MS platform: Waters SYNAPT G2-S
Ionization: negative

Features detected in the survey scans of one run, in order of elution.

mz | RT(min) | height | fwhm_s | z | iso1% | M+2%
339.864 | 0.43 | 3.2e2 | 21 | - | - | -
162.981 | 0.43 | 1.8e2 | 16 | - | - | -
115.004 | 0.85 | 1.4e3 | 13 | - | - | -
119.035 | 0.85 | 1.2e3 | 17 | - | - | -
127.051 | 0.85 | 1.1e3 | 17 | - | - | -
191.408 | 0.85 | 7.7e2 | 20 | - | - | -
339.088 | 0.91 | 1.0e3 | 17 | - | - | -
254.854 | 0.91 | 8.4e2 | 20 | - | - | -
253.917 | 0.99 | 1.1e3 | 15 | - | - | -
251.902 | 0.99 | 8.6e2 | 15 | - | - | -
152.894 | 0.99 | 7.0e2 | 16 | - | - | -
209.927 | 0.99 | 6.0e2 | 16 | - | - | -
319.887 | 0.99 | 4.7e2 | 20 | - | - | -
502.045 | 0.99 | 3.2e2 | 45 | - | - | -
347.942 | 1.04 | 1.5e3 | 16 | - | - | -
199.940 | 1.04 | 1.3e3 | 16 | - | - | -
213.000 | 1.04 | 1.3e3 | 15 | - | - | -
148.040 | 1.04 | 1.3e3 | 20 | - | - | -
270.957 | 1.04 | 1.1e3 | 23 | - | - | -
289.933 | 1.04 | 7.9e2 | 25 | - | - | -
370.902 | 1.04 | 6.6e2 | 16 | - | - | -
116.035 | 1.04 | 5.9e2 | 28 | - | - | -
155.950 | 1.04 | 5.8e2 | 20 | - | - | -
485.080 | 1.04 | 5.2e2 | 20 | - | - | -
160.061 | 1.10 | 1.4e3 | 20 | - | - | -
408.994 | 1.10 | 1.3e3 | 20 | - | - | -
280.987 | 1.10 | 1.1e3 | 33 | - | - | -
216.097 | 1.10 | 6.9e2 | 20 | - | - | -
254.917 | 1.10 | 3.2e2 | 36 | - | - | -
440.003 | 1.18 | 1.5e3 | 32 | - | - | -
329.084 | 1.18 | 7.3e2 | 28 | - | - | -
463.009 | 1.18 | 7.3e2 | 20 | - | - | -
212.001 | 1.18 | 4.7e2 | 36 | - | - | -
115.040 | 1.18 | 4.5e2 | 16 | - | - | -
244.969 | 1.18 | 4.0e2 | 28 | - | - | -
257.076 | 1.24 | 1.0e3 | 12 | - | - | -
286.102 | 1.24 | 9.7e2 | 16 | - | - | -
174.076 | 1.24 | 9.7e2 | 12 | - | - | -
206.988 | 1.24 | 9.4e2 | 16 | - | - | -
267.094 | 1.24 | 6.1e2 | 16 | - | - | -
543.122 | 1.24 | 3.0e2 | 28 | - | - | -
365.044 | 1.32 | 1.4e3 | 25 | - | - | -
234.001 | 1.32 | 1.2e3 | 21 | - | - | -
245.112 | 1.32 | 1.1e3 | 28 | - | - | -
154.062 | 1.32 | 1.0e3 | 16 | - | - | -
127.051 | 1.32 | 8.9e2 | 16 | - | - | -
312.956 | 1.32 | 3.2e2 | 23 | - | - | -
331.965 | 1.32 | 2.6e2 | 16 | - | - | -
323.035 | 1.38 | 1.2e3 | 16 | - | - | -
174.955 | 1.38 | 1.1e3 | 36 | - | - | -
186.928 | 1.38 | 7.8e2 | 40 | - | - | -
289.083 | 1.38 | 5.3e2 | 25 | - | - | -
190.011 | 1.38 | 4.9e2 | 21 | - | - | -
202.965 | 1.38 | 4.7e2 | 25 | - | - | -
172.061 | 1.38 | 4.1e2 | 33 | - | - | -
186.938 | 1.38 | 3.2e2 | 23 | - | - | -
321.079 | 1.38 | 3.1e2 | 25 | - | - | -
164.925 | 1.38 | 2.7e2 | 20 | - | - | -
103.040 | 1.45 | 1.3e3 | 25 | - | - | -
171.027 | 1.45 | 7.5e2 | 23 | - | - | -
300.984 | 1.45 | 5.9e2 | 12 | - | - | -
229.118 | 1.45 | 5.5e2 | 23 | - | - | -
384.124 | 1.45 | 5.2e2 | 33 | - | - | -
314.999 | 1.45 | 4.9e2 | 20 | - | - | -
134.061 | 1.45 | 3.4e2 | 16 | - | - | -
135.031 | 1.51 | 1.1e3 | 12 | - | - | -
211.021 | 1.51 | 5.6e2 | 20 | - | - | -
232.996 | 1.51 | 5.3e2 | 15 | - | - | -
146.961 | 1.51 | 3.5e2 | 20 | - | - | -
311.034 | 1.57 | 1.3e3 | 15 | - | - | -
382.094 | 1.57 | 1.1e3 | 56 | - | - | -
339.029 | 1.57 | 1.1e3 | 15 | - | - | -
231.048 | 1.57 | 5.3e2 | 16 | - | - | -
239.900 | 1.57 | 3.3e2 | 32 | - | - | -
276.052 | 1.57 | 2.8e2 | 28 | - | - | -
183.040 | 1.65 | 1.5e3 | 20 | - | - | -
164.071 | 1.65 | 1.5e3 | 20 | - | - | -
145.930 | 1.65 | 7.6e2 | 36 | - | - | -
423.069 | 1.65 | 5.1e2 | 23 | - | - | -
130.966 | 1.65 | 4.4e2 | 32 | - | - | -
152.035 | 1.71 | 1.5e3 | 35 | - | - | -
281.027 | 1.71 | 9.5e2 | 41 | - | - | -
378.098 | 1.71 | 4.4e2 | 25 | - | - | -
393.062 | 1.79 | 6.6e2 | 21 | - | - | -
129.055 | 1.84 | 1.3e3 | 20 | - | - | -
377.102 | 1.84 | 1.0e3 | 25 | - | - | -
213.039 | 1.84 | 9.1e2 | 17 | - | - | -
175.061 | 1.84 | 8.9e2 | 17 | - | - | -
393.133 | 1.92 | 1.5e3 | 41 | - | - | -
529.219 | 1.92 | 1.2e3 | 17 | - | - | -
307.045 | 1.92 | 1.1e3 | 24 | - | - | -
166.050 | 1.92 | 8.9e2 | 40 | - | - | -
215.054 | 1.92 | 8.5e2 | 40 | - | - | -
366.079 | 1.98 | 1.3e3 | 24 | - | - | -
103.004 | 1.98 | 1.2e3 | 53 | - | - | -
319.045 | 2.04 | 1.4e3 | 25 | - | - | -
176.028 | 2.04 | 1.3e3 | 62 | - | - | -
143.071 | 2.04 | 9.2e2 | 25 | - | - | -
201.076 | 2.04 | 7.9e2 | 20 | - | - | -
341.142 | 2.13 | 7.8e2 | 24 | - | - | -
167.071 | 2.18 | 1.5e3 | 37 | - | - | -
360.135 | 2.18 | 1.3e3 | 32 | - | - | -
229.070 | 2.18 | 1.3e3 | 37 | - | - | -
467.110 | 2.18 | 1.1e3 | 58 | - | - | -
133.030 | 2.18 | 1.1e3 | 41 | - | - | -
333.060 | 2.27 | 1.4e3 | 25 | - | - | -
257.100 | 2.27 | 1.3e3 | 46 | - | - | -
423.086 | 2.27 | 1.1e3 | 24 | - | - | -
485.122 | 2.27 | 1.1e3 | 36 | - | - | -
281.099 | 2.27 | 9.9e2 | 34 | - | - | -
457.127 | 2.27 | 9.7e2 | 44 | - | - | -
419.149 | 2.32 | 1.5e3 | 58 | - | - | -
331.009 | 2.32 | 1.4e3 | 46 | - | - | -
355.044 | 2.32 | 1.4e3 | 20 | - | - | -
221.044 | 2.32 | 1.2e3 | 34 | - | - | -
235.059 | 2.32 | 1.2e3 | 65 | - | - | -
197.081 | 2.32 | 1.2e3 | 74 | - | - | -
423.123 | 2.32 | 1.1e3 | 42 | - | - | -
391.155 | 2.32 | 1.1e3 | 29 | - | - | -
284.020 | 2.32 | 9.3e2 | 42 | - | - | -
441.132 | 2.41 | 1.4e3 | 32 | - | - | -
479.112 | 2.41 | 1.0e3 | 49 | - | - | -
441.096 | 2.41 | 8.9e2 | 54 | - | - | -
382.109 | 2.47 | 9.9e2 | 37 | - | - | -
249.075 | 2.47 | 7.9e2 | 34 | - | - | -
497.121 | 2.47 | 7.5e2 | 32 | - | - | -
454.130 | 2.52 | 1.4e3 | 37 | - | - | -
335.073 | 2.52 | 1.3e3 | 17 | - | - | -
253.069 | 2.61 | 1.5e3 | 49 | - | - | -
131.036 | 2.61 | 1.3e3 | 13 | - | - | -
241.016 | 2.61 | 8.1e2 | 21 | - | - | -
225.111 | 2.66 | 1.5e3 | 29 | - | - | -
453.133 | 2.66 | 1.4e3 | 41 | - | - | -
285.131 | 2.66 | 1.3e3 | 25 | - | - | -
429.169 | 2.66 | 1.2e3 | 37 | - | - | -
174.055 | 2.66 | 8.0e2 | 17 | - | - | -
447.085 | 2.66 | 7.9e2 | 32 | - | - | -
261.073 | 2.66 | 6.2e2 | 73 | - | - | -
297.131 | 2.66 | 4.6e2 | 28 | - | - | -
415.153 | 2.74 | 1.4e3 | 21 | - | - | -
381.113 | 2.74 | 1.3e3 | 17 | - | - | -
419.185 | 2.74 | 1.3e3 | 57 | - | - | -
374.112 | 2.74 | 1.1e3 | 49 | - | - | -
447.217 | 2.74 | 8.9e2 | 33 | - | - | -
189.054 | 2.80 | 1.0e3 | 17 | - | - | -
429.205 | 2.80 | 7.9e2 | 85 | - | - | -
410.111 | 2.80 | 4.3e2 | 33 | - | - | -
297.004 | 2.88 | 1.4e3 | 25 | - | - | -
183.101 | 3.00 | 1.1e3 | 53 | - | - | -
241.107 | 3.08 | 1.1e3 | 32 | - | - | -
213.112 | 3.08 | 8.4e2 | 20 | - | - | -
137.060 | 3.14 | 1.4e3 | 28 | - | - | -
329.120 | 3.14 | 1.4e3 | 12 | - | - | -
455.147 | 3.14 | 1.2e3 | 25 | - | - | -
273.131 | 3.14 | 1.1e3 | 25 | - | - | -
449.101 | 3.14 | 1.1e3 | 17 | - | - | -
493.199 | 3.14 | 1.1e3 | 28 | - | - | -
387.123 | 3.14 | 7.8e2 | 24 | - | - | -
327.104 | 3.14 | 7.1e2 | 40 | - | - | -
223.095 | 3.14 | 6.5e2 | 25 | - | - | -
295.115 | 3.14 | 6.3e2 | 45 | - | - | -
319.080 | 3.14 | 4.3e2 | 41 | - | - | -
478.132 | 3.14 | 4.3e2 | 32 | - | - | -
450.134 | 3.14 | 3.6e2 | 33 | - | - | -
303.051 | 3.22 | 1.3e3 | 37 | - | - | -
467.146 | 3.22 | 8.8e2 | 37 | - | - | -
443.148 | 3.22 | 7.8e2 | 73 | - | - | -
491.145 | 3.22 | 5.6e2 | 25 | - | - | -
507.140 | 3.22 | 5.6e2 | 37 | - | - | -
477.132 | 3.22 | 4.0e2 | 109 | - | - | -
249.075 | 3.28 | 1.3e3 | 24 | - | - | -
399.142 | 3.28 | 1.0e3 | 37 | - | - | -
191.070 | 3.28 | 1.0e3 | 20 | - | - | -
217.086 | 3.28 | 9.2e2 | 25 | - | - | -
209.044 | 3.28 | 8.8e2 | 32 | - | - | -
335.116 | 3.28 | 7.0e2 | 25 | - | - | -
325.036 | 3.28 | 6.2e2 | 24 | - | - | -
421.071 | 3.28 | 5.8e2 | 32 | - | - | -
433.107 | 3.28 | 5.3e2 | 25 | - | - | -
461.192 | 3.28 | 4.8e2 | 53 | - | - | -
497.157 | 3.28 | 4.0e2 | 20 | - | - | -
277.106 | 3.28 | 2.9e2 | 37 | - | - | -
355.044 | 3.36 | 1.2e3 | 12 | - | - | -
269.099 | 3.36 | 1.0e3 | 15 | - | - | -
331.082 | 3.36 | 9.3e2 | 15 | - | - | -
211.060 | 3.36 | 8.9e2 | 20 | - | - | -
162.022 | 3.36 | 8.8e2 | 28 | - | - | -
493.124 | 3.36 | 8.2e2 | 37 | - | - | -
251.089 | 3.36 | 7.4e2 | 53 | - | - | -
341.119 | 3.36 | 7.0e2 | 33 | - | - | -
423.122 | 3.36 | 6.0e2 | 85 | - | - | -
215.127 | 3.36 | 5.4e2 | 43 | - | - | -
299.157 | 3.41 | 1.5e3 | 28 | - | - | -
451.152 | 3.41 | 1.5e3 | 12 | - | - | -
185.117 | 3.41 | 1.5e3 | 33 | - | - | -
167.070 | 3.41 | 1.2e3 | 23 | - | - | -
151.075 | 3.41 | 7.6e2 | 48 | - | - | -
315.052 | 3.41 | 7.1e2 | 60 | - | - | -
265.067 | 3.47 | 5.1e2 | 37 | - | - | -
186.928 | 3.47 | 4.6e2 | 176 | - | - | -
407.186 | 3.47 | 4.3e2 | 41 | - | - | -
318.134 | 3.47 | 2.9e2 | 37 | - | - | -
349.088 | 3.55 | 1.4e3 | 25 | - | - | -
247.026 | 3.55 | 7.9e2 | 23 | - | - | -
163.075 | 3.55 | 5.1e2 | 33 | - | - | -
407.091 | 3.55 | 4.4e2 | 40 | - | - | -
332.112 | 3.55 | 4.3e2 | 48 | - | - | -
425.173 | 3.55 | 4.3e2 | 41 | - | - | -
452.119 | 3.55 | 3.7e2 | 35 | - | - | -
445.103 | 3.55 | 2.7e2 | 56 | - | - | -
131.037 | 3.61 | 1.5e3 | 21 | - | - | -
347.167 | 3.61 | 1.1e3 | 43 | - | - | -
479.113 | 3.61 | 8.5e2 | 23 | - | - | -
287.049 | 3.61 | 7.4e2 | 28 | - | - | -
271.152 | 3.61 | 6.6e2 | 73 | - | - | -
339.012 | 3.61 | 4.8e2 | 20 | - | - | -
299.056 | 3.61 | 4.1e2 | 33 | - | - | -
247.094 | 3.61 | 3.9e2 | 40 | - | - | -
309.040 | 3.69 | 1.0e3 | 48 | - | - | -
327.048 | 3.69 | 9.2e2 | 50 | - | - | -
217.048 | 3.69 | 8.4e2 | 37 | - | - | -
395.130 | 3.69 | 2.6e2 | 36 | - | - | -
171.102 | 3.75 | 1.1e3 | 23 | - | - | -
311.020 | 3.75 | 5.2e2 | 63 | - | - | -
392.174 | 3.75 | 4.8e2 | 28 | - | - | -
322.128 | 3.75 | 4.3e2 | 43 | - | - | -
521.115 | 3.75 | 3.5e2 | 45 | - | - | -
368.076 | 3.75 | 2.8e2 | 16 | - | - | -
403.115 | 3.83 | 1.5e3 | 28 | - | - | -
549.109 | 3.83 | 1.4e3 | 28 | - | - | -
377.140 | 3.83 | 1.4e3 | 28 | - | - | -
345.114 | 3.83 | 1.0e3 | 40 | - | - | -
103.003 | 3.83 | 9.4e2 | 36 | - | - | -
248.957 | 3.83 | 8.8e2 | 32 | - | - | -
513.160 | 3.83 | 6.3e2 | 20 | - | - | -
157.013 | 3.83 | 6.1e2 | 43 | - | - | -
114.028 | 3.83 | 5.9e2 | 40 | - | - | -
305.098 | 3.83 | 5.3e2 | 52 | - | - | -
473.121 | 3.89 | 1.5e3 | 20 | - | - | -
419.090 | 3.89 | 8.5e2 | 101 | - | - | -
229.142 | 3.89 | 8.5e2 | 17 | - | - | -
475.115 | 3.89 | 6.1e2 | 32 | - | - | -
311.146 | 3.89 | 5.2e2 | 33 | - | - | -
183.102 | 3.94 | 1.5e3 | 28 | - | - | -
355.098 | 3.94 | 1.3e3 | 12 | - | - | -
267.119 | 3.94 | 1.2e3 | 41 | - | - | -
495.102 | 3.94 | 9.6e2 | 28 | - | - | -
449.098 | 3.94 | 7.7e2 | 36 | - | - | -
146.938 | 3.94 | 3.0e2 | 69 | - | - | -
387.069 | 4.02 | 1.3e3 | 23 | - | - | -
379.094 | 4.02 | 1.3e3 | 36 | - | - | -
427.147 | 4.02 | 1.1e3 | 28 | - | - | -
213.111 | 4.02 | 4.4e2 | 69 | - | - | -
316.118 | 4.02 | 4.4e2 | 53 | - | - | -
235.093 | 4.02 | 3.5e2 | 35 | - | - | -
149.907 | 4.02 | 3.2e2 | 43 | - | - | -
415.095 | 4.02 | 2.6e2 | 41 | - | - | -
491.104 | 4.02 | 2.1e2 | 25 | - | - | -
421.105 | 4.08 | 1.5e3 | 28 | - | - | -
401.175 | 4.08 | 1.1e3 | 23 | - | - | -
287.147 | 4.08 | 7.4e2 | 28 | - | - | -
295.112 | 4.08 | 6.7e2 | 20 | - | - | -
443.089 | 4.08 | 6.7e2 | 21 | - | - | -
343.098 | 4.08 | 4.8e2 | 21 | - | - | -
310.927 | 4.08 | 3.2e2 | 72 | - | - | -
269.010 | 4.08 | 3.0e2 | 16 | - | - | -
457.162 | 4.08 | 2.9e2 | 21 | - | - | -
164.926 | 4.08 | 2.8e2 | 28 | - | - | -
271.025 | 4.16 | 1.2e3 | 28 | - | - | -
528.109 | 4.16 | 1.0e3 | 20 | - | - | -
163.040 | 4.16 | 5.5e2 | 20 | - | - | -
285.003 | 4.16 | 4.6e2 | 20 | - | - | -
369.059 | 4.16 | 3.5e2 | 35 | - | - | -
469.162 | 4.22 | 1.1e3 | 20 | - | - | -
217.085 | 4.22 | 7.8e2 | 32 | - | - | -
227.002 | 4.22 | 6.3e2 | 35 | - | - | -
443.146 | 4.30 | 1.5e3 | 28 | - | - | -
539.238 | 4.30 | 1.1e3 | 33 | - | - | -
435.121 | 4.30 | 6.1e2 | 80 | - | - | -
289.105 | 4.30 | 2.1e2 | 28 | - | - | -
411.195 | 4.35 | 1.3e3 | 20 | - | - | -
431.185 | 4.35 | 1.2e3 | 72 | - | - | -
217.047 | 4.35 | 7.5e2 | 20 | - | - | -
445.163 | 4.35 | 6.8e2 | 43 | - | - | -
277.105 | 4.35 | 3.8e2 | 20 | - | - | -
400.125 | 4.35 | 3.7e2 | 43 | - | - | -
341.120 | 4.35 | 3.4e2 | 28 | - | - | -
383.161 | 4.35 | 3.2e2 | 32 | - | - | -
254.915 | 4.35 | 2.9e2 | 40 | - | - | -
479.150 | 4.35 | 2.9e2 | 25 | - | - | -
441.131 | 4.41 | 1.5e3 | 28 | - | - | -
175.074 | 4.41 | 1.0e3 | 32 | - | - | -
407.129 | 4.41 | 7.3e2 | 45 | - | - | -
334.129 | 4.41 | 5.9e2 | 48 | - | - | -
167.070 | 4.41 | 5.4e2 | 36 | - | - | -
475.112 | 4.41 | 5.1e2 | 28 | - | - | -
265.103 | 4.49 | 1.4e3 | 23 | - | - | -
412.125 | 4.49 | 3.9e2 | 56 | - | - | -
329.101 | 4.55 | 1.1e3 | 25 | - | - | -
453.167 | 4.55 | 8.8e2 | 28 | - | - | -
443.185 | 4.55 | 6.5e2 | 32 | - | - | -
135.045 | 4.55 | 5.2e2 | 25 | - | - | -
277.163 | 4.63 | 1.5e3 | 25 | - | - | -
285.076 | 4.63 | 1.5e3 | 21 | - | - | -
471.081 | 4.63 | 1.3e3 | 28 | - | - | -
513.187 | 4.63 | 8.3e2 | 48 | - | - | -
493.125 | 4.69 | 1.2e3 | 21 | - | - | -
475.827 | 4.69 | 2.6e2 | 51 | - | - | -
313.035 | 4.77 | 1.3e3 | 15 | - | - | -
254.923 | 4.77 | 5.6e2 | 32 | - | - | -
172.991 | 4.77 | 3.4e2 | 80 | - | - | -
164.927 | 4.77 | 2.5e2 | 68 | - | - | -
357.097 | 4.82 | 1.4e3 | 12 | - | - | -
269.099 | 4.82 | 1.1e3 | 20 | - | - | -
146.960 | 4.82 | 9.8e2 | 112 | - | - | -
430.193 | 4.82 | 9.8e2 | 20 | - | - | -
229.143 | 4.88 | 4.6e2 | 45 | - | - | -
186.930 | 4.88 | 3.9e2 | 23 | - | - | -
452.913 | 4.88 | 3.5e2 | 81 | - | - | -
375.872 | 4.88 | 2.9e2 | 25 | - | - | -
251.088 | 4.88 | 2.0e2 | 28 | - | - | -
137.097 | 4.96 | 6.7e2 | 25 | - | - | -
384.929 | 4.96 | 5.1e2 | 68 | - | - | -
365.881 | 4.96 | 4.8e2 | 53 | - | - | -
397.854 | 4.96 | 4.7e2 | 101 | - | - | -
520.902 | 4.96 | 4.5e2 | 48 | - | - | -
295.114 | 4.96 | 3.2e2 | 43 | - | - | -
167.917 | 4.96 | 2.9e2 | 104 | - | - | -
274.883 | 4.96 | 1.8e2 | 36 | - | - | -
481.236 | 5.02 | 1.4e3 | 35 | - | - | -
381.113 | 5.02 | 6.3e2 | 13 | - | - | -
254.915 | 5.02 | 3.9e2 | 28 | - | - | -
205.086 | 5.02 | 3.5e2 | 76 | - | - | -
247.095 | 5.02 | 2.7e2 | 56 | - | - | -
102.957 | 5.02 | 2.5e2 | 68 | - | - | -
178.948 | 5.02 | 2.4e2 | 36 | - | - | -
487.115 | 5.02 | 1.7e2 | 16 | - | - | -
130.966 | 5.10 | 1.5e3 | 206 | - | - | -
535.206 | 5.10 | 1.2e3 | 20 | - | - | -
501.185 | 5.10 | 1.1e3 | 25 | - | - | -
347.202 | 5.10 | 7.4e2 | 36 | - | - | -
253.103 | 5.10 | 7.3e2 | 16 | - | - | -
310.927 | 5.10 | 5.5e2 | 68 | - | - | -
447.179 | 5.10 | 4.7e2 | 28 | - | - | -
318.133 | 5.10 | 4.4e2 | 31 | - | - | -
452.916 | 5.10 | 3.8e2 | 56 | - | - | -
146.938 | 5.10 | 3.4e2 | 73 | - | - | -
158.978 | 5.10 | 2.9e2 | 36 | - | - | -
446.899 | 5.10 | 2.3e2 | 60 | - | - | -
588.887 | 5.10 | 2.2e2 | 41 | - | - | -
333.088 | 5.16 | 1.2e3 | 16 | - | - | -
243.878 | 5.16 | 6.0e2 | 156 | - | - | -
387.195 | 5.16 | 3.9e2 | 41 | - | - | -
371.895 | 5.16 | 3.1e2 | 71 | - | - | -
241.898 | 5.16 | 2.5e2 | 48 | - | - | -
514.884 | 5.16 | 1.9e2 | 44 | - | - | -
195.912 | 5.23 | 1.1e3 | 93 | - | - | -
425.137 | 5.23 | 9.1e2 | 20 | - | - | -
341.028 | 5.23 | 7.3e2 | 16 | - | - | -
329.866 | 5.23 | 4.3e2 | 15 | - | - | -
194.904 | 5.23 | 4.0e2 | 109 | - | - | -
443.091 | 5.23 | 3.7e2 | 44 | - | - | -
162.892 | 5.23 | 1.8e2 | 48 | - | - | -
316.944 | 5.29 | 9.8e2 | 68 | - | - | -
304.910 | 5.29 | 4.0e2 | 80 | - | - | -
475.118 | 5.29 | 2.9e2 | 25 | - | - | -
206.971 | 5.29 | 2.8e2 | 53 | - | - | -
497.155 | 5.29 | 2.5e2 | 48 | - | - | -
397.145 | 5.29 | 1.6e2 | 48 | - | - | -
101.941 | 5.35 | 1.4e3 | 121 | - | - | -
523.207 | 5.35 | 9.6e2 | 28 | - | - | -
151.923 | 5.35 | 7.4e2 | 189 | - | - | -
341.154 | 5.35 | 5.9e2 | 25 | - | - | -
339.013 | 5.35 | 4.9e2 | 20 | - | - | -
429.130 | 5.35 | 4.6e2 | 28 | - | - | -
291.882 | 5.35 | 2.9e2 | 44 | - | - | -
186.938 | 5.35 | 2.0e2 | 36 | - | - | -
242.941 | 5.43 | 1.1e3 | 60 | - | - | -
285.040 | 5.43 | 8.3e2 | 16 | - | - | -
289.882 | 5.43 | 8.2e2 | 76 | - | - | -
309.095 | 5.43 | 4.7e2 | 36 | - | - | -
175.958 | 5.43 | 2.8e2 | 68 | - | - | -
117.935 | 5.43 | 2.3e2 | 56 | - | - | -
235.924 | 5.49 | 1.5e3 | 89 | - | - | -
180.972 | 5.49 | 1.1e3 | 64 | - | - | -
207.929 | 5.49 | 5.6e2 | 63 | - | - | -
378.912 | 5.49 | 5.2e2 | 96 | - | - | -
157.012 | 5.49 | 4.3e2 | 35 | - | - | -
393.116 | 5.49 | 2.3e2 | 31 | - | - | -
375.873 | 5.49 | 2.0e2 | 36 | - | - | -
289.064 | 5.56 | 9.3e2 | 28 | - | - | -
317.876 | 5.56 | 4.5e2 | 145 | - | - | -
397.851 | 5.56 | 2.6e2 | 35 | - | - | -
102.971 | 5.56 | 2.4e2 | 25 | - | - | -
385.163 | 5.62 | 1.3e3 | 21 | - | - | -
407.090 | 5.62 | 1.1e3 | 20 | - | - | -
134.060 | 5.62 | 2.8e2 | 28 | - | - | -
188.985 | 5.62 | 1.9e2 | 28 | - | - | -
289.164 | 5.62 | 1.7e2 | 28 | - | - | -
423.121 | 5.70 | 1.1e3 | 28 | - | - | -
